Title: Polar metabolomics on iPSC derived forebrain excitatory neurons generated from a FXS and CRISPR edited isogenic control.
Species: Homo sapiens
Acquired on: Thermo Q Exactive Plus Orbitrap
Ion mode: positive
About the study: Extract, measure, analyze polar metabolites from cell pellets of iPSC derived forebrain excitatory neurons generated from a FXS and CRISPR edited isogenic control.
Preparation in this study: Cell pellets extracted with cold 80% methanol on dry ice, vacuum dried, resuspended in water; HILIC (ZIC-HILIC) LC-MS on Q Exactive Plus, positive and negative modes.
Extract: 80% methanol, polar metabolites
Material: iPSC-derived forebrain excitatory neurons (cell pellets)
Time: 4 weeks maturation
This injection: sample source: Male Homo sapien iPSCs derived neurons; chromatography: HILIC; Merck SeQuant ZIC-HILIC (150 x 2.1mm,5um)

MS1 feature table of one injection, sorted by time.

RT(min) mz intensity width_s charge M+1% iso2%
10.43 263.087 1.2e5 13 - - -
10.43 447.039 8.7e4 12 - - -
10.43 446.117 6.1e4 12 - - -
10.43 203.184 2.8e4 52 - - -
10.43 708.654 2.5e4 15 - - -
10.43 170.129 2.4e4 12 - - -
10.43 143.154 2.1e4 19 - - -
10.43 197.128 1.9e4 10 - - -
10.45 287.087 3.6e5 12 1 12 -
10.45 144.048 3.6e5 20 - - -
10.45 72.081 3.3e5 6 - - -
10.45 266.115 2.6e5 31 - - -
10.45 158.045 2.2e5 13 - - -
10.45 343.054 1.4e5 13 - - -
10.45 241.082 1.0e5 13 - - -
10.45 349.062 8.9e4 13 - - -
10.45 366.150 7.6e4 10 - - -
10.45 118.082 6.9e4 12 - - -
10.45 88.040 6.2e4 65 - - -
10.45 245.077 5.4e4 13 - - -
10.45 523.021 5.0e4 9 - - -
10.45 143.118 4.2e4 89 - - -
10.45 195.076 3.4e4 9 - - -
10.45 823.761 3.4e4 10 - - -
10.45 136.039 3.3e4 9 - - -
10.45 283.019 3.3e4 10 - - -
10.45 81.070 2.0e4 10 - - -
10.48 140.070 9.2e4 6 - - -
10.48 392.166 4.4e4 12 - - -
10.48 171.076 3.4e4 12 - - -
10.48 153.066 3.1e4 23 - - -
10.48 475.203 3.0e4 7 - - -
10.50 277.103 7.1e4 10 - - -
10.50 469.020 3.3e4 9 - - -
10.50 350.895 2.5e4 38 - - -
10.50 164.070 2.0e4 10 - - -
10.53 81.045 1.8e5 76 - - -
10.53 620.198 3.9e4 25 - - -
10.55 436.866 7.5e4 28 - - -
10.55 118.090 6.2e4 66 - - -
10.55 442.147 4.3e4 10 - - -
10.55 151.035 2.9e4 35 - - -
10.55 266.123 2.7e4 18 - - -
10.55 243.074 2.5e4 13 - - -
10.58 456.840 4.3e4 50 - - -
10.58 205.004 3.3e4 35 - - -
10.58 285.200 2.3e4 16 - - -
10.60 379.915 8.1e4 35 - - -
10.60 118.082 6.7e4 38 - - -
10.60 354.036 2.6e4 20 - - -
10.60 237.955 2.5e4 26 - - -
10.62 357.934 1.3e5 71 - - -
10.62 336.140 7.3e4 13 - - -
10.62 354.866 7.0e4 25 - - -
10.62 291.082 6.8e4 12 - - -
10.62 313.064 4.8e4 10 - - -
10.62 112.059 2.1e4 16 - - -
10.62 184.133 1.9e4 7 - - -
10.65 134.045 7.7e4 13 - - -
10.65 452.843 6.3e4 57 - - -
10.65 382.865 5.7e4 28 - - -
10.65 220.097 2.3e4 7 - - -
10.65 147.065 2.2e4 18 - - -
10.65 305.949 2.0e4 10 - - -
10.65 84.056 1.9e4 7 - - -
10.67 242.642 3.5e5 15 2 23 -
10.67 380.858 1.1e5 42 - - -
10.67 166.098 3.0e4 195 - - -
10.67 710.649 2.9e4 10 - - -
10.67 157.074 2.9e4 32 - - -
10.67 107.071 2.8e4 12 - - -
10.67 105.070 2.4e4 12 - - -
10.70 828.088 7.2e4 16 - - -
10.70 827.920 6.2e4 15 - - -
10.70 316.961 5.1e4 77 - - -
10.70 621.568 4.1e4 15 - - -
10.70 322.873 3.5e4 19 - - -
10.70 197.128 2.5e4 12 - - -
10.70 199.015 2.2e4 20 - - -
10.70 236.128 2.2e4 12 - - -
10.72 262.907 2.1e5 31 - - -
10.72 710.077 1.3e5 19 - - -
10.72 709.934 1.3e5 22 - - -
10.72 710.363 9.4e4 13 - - -
10.72 275.934 8.4e4 76 - - -
10.72 340.081 4.7e4 9 - - -
10.72 154.098 3.7e4 77 - - -
10.72 173.129 3.0e4 48 - - -
10.72 227.102 2.8e4 35 - - -
10.72 175.144 2.8e4 32 - - -
10.72 156.150 2.4e4 37 - - -
10.72 358.934 2.0e4 12 - - -
10.75 709.791 1.1e5 19 - - -
10.75 458.848 6.9e4 22 - - -
10.75 300.983 6.8e4 41 - - -
10.75 496.807 3.4e4 12 - - -
10.75 74.103 1.9e4 7 - - -
10.77 710.220 1.3e5 13 - - -
10.77 134.118 1.2e5 25 - - -
10.77 140.071 1.0e5 16 - - -
10.77 395.893 5.2e4 34 - - -
10.77 474.825 4.8e4 32 - - -
10.77 293.945 3.4e4 37 - - -
10.77 300.969 3.4e4 12 - - -
10.77 277.967 2.9e4 20 - - -
10.77 165.068 2.5e4 12 - - -
10.77 238.180 2.4e4 37 - - -
10.80 203.150 1.5e5 22 - - -
10.80 828.422 6.9e4 18 - - -
10.80 104.111 6.2e4 25 - - -
10.80 221.186 5.7e4 9 - - -
10.80 240.925 3.7e4 29 - - -
10.80 306.082 3.4e4 9 - - -
10.80 402.840 3.4e4 20 - - -
10.80 186.196 2.9e4 20 - - -
10.80 135.092 1.9e4 16 - - -
10.82 621.444 6.1e4 18 - - -
10.82 257.006 5.0e4 18 - - -
10.82 278.987 3.4e4 13 - - -
10.82 228.196 2.4e4 50 - - -
10.82 241.180 2.2e4 29 - - -
10.84 111.044 3.0e4 61 - - -
10.87 149.082 3.5e4 73 - - -
10.87 281.939 2.7e4 26 - - -
10.89 95.061 3.6e5 28 - - -
10.89 364.081 8.9e4 12 - - -
10.89 140.070 6.7e4 9 - - -
10.89 417.377 3.5e4 70 - - -
10.89 311.269 2.1e4 16 - - -
10.92 248.076 6.9e4 12 - - -
10.92 188.176 6.1e4 42 - - -
10.92 277.103 3.7e4 12 - - -
10.92 126.103 2.9e4 13 - - -
10.92 223.119 2.3e4 28 - - -
10.92 168.065 1.9e4 15 - - -
10.94 307.083 3.0e5 12 2 23 -
10.94 635.141 3.0e5 12 1 25 10
10.94 140.082 1.1e5 93 - - -
10.94 444.031 4.8e4 12 - - -
10.94 657.123 4.6e4 12 - - -
10.94 250.093 4.5e4 112 - - -
10.94 212.081 2.9e4 26 - - -
10.94 365.105 2.4e4 32 - - -
10.94 235.080 2.3e4 12 - - -
10.97 358.233 3.6e4 103 - - -
10.97 691.060 3.3e4 10 - - -
10.97 82.066 3.1e4 117 - - -
10.97 221.074 2.8e4 92 - - -
10.97 170.093 2.5e4 48 - - -
10.97 179.093 2.5e4 19 - - -
10.97 283.165 2.4e4 22 - - -
10.97 118.100 2.3e4 10 - - -
10.99 669.079 1.6e5 13 1 51 50
10.99 245.077 7.3e4 12 - - -
10.99 617.948 4.2e4 29 - - -
10.99 262.050 3.5e4 35 - - -
10.99 708.511 2.9e4 28 - - -
10.99 484.117 2.8e4 9 - - -
10.99 212.109 2.6e4 22 - - -
10.99 733.107 2.5e4 10 - - -
10.99 151.035 1.9e4 12 - - -
11.01 95.061 3.4e5 6 - - -
11.01 263.087 9.8e4 13 - - -
11.01 212.106 7.8e4 70 - - -
11.01 749.081 2.7e4 9 - - -
11.01 285.200 2.6e4 28 - - -
11.01 236.995 2.0e4 9 - - -
11.04 249.072 1.8e5 13 - - -
11.04 118.091 9.1e4 73 - - -
11.04 74.099 7.4e4 6 - - -
11.04 104.111 5.6e4 23 - - -
11.04 187.108 3.0e4 13 - - -
11.04 212.082 2.8e4 6 - - -
11.04 159.100 2.4e4 32 - - -
11.06 140.071 6.8e4 10 - - -
11.06 262.897 3.9e4 19 - - -
11.06 124.112 3.2e4 63 - - -
11.06 212.164 2.3e4 12 - - -
11.06 354.857 2.2e4 10 - - -
11.06 252.159 2.0e4 16 - - -
11.09 278.910 4.5e4 56 - - -
11.09 373.901 3.8e4 12 - - -
11.09 168.102 3.5e4 195 - - -
11.09 316.952 3.4e4 12 - - -
11.09 618.073 3.3e4 18 - - -
11.09 357.924 3.2e4 13 - - -
11.09 196.170 2.3e4 15 - - -
11.11 262.888 9.0e4 10 - - -
11.11 502.002 5.4e4 19 - - -
11.11 271.053 4.5e4 13 - - -
11.11 107.071 2.4e4 12 - - -
11.11 167.107 2.2e4 23 - - -
11.14 142.939 1.8e5 13 - - -
11.14 484.976 1.5e5 18 - - -
11.14 183.965 3.7e4 13 - - -
11.14 379.906 3.5e4 10 - - -
11.14 240.108 1.9e4 12 - - -
11.16 164.921 1.0e5 16 - - -
11.16 506.958 4.3e4 16 - - -
11.16 147.065 3.0e4 42 - - -
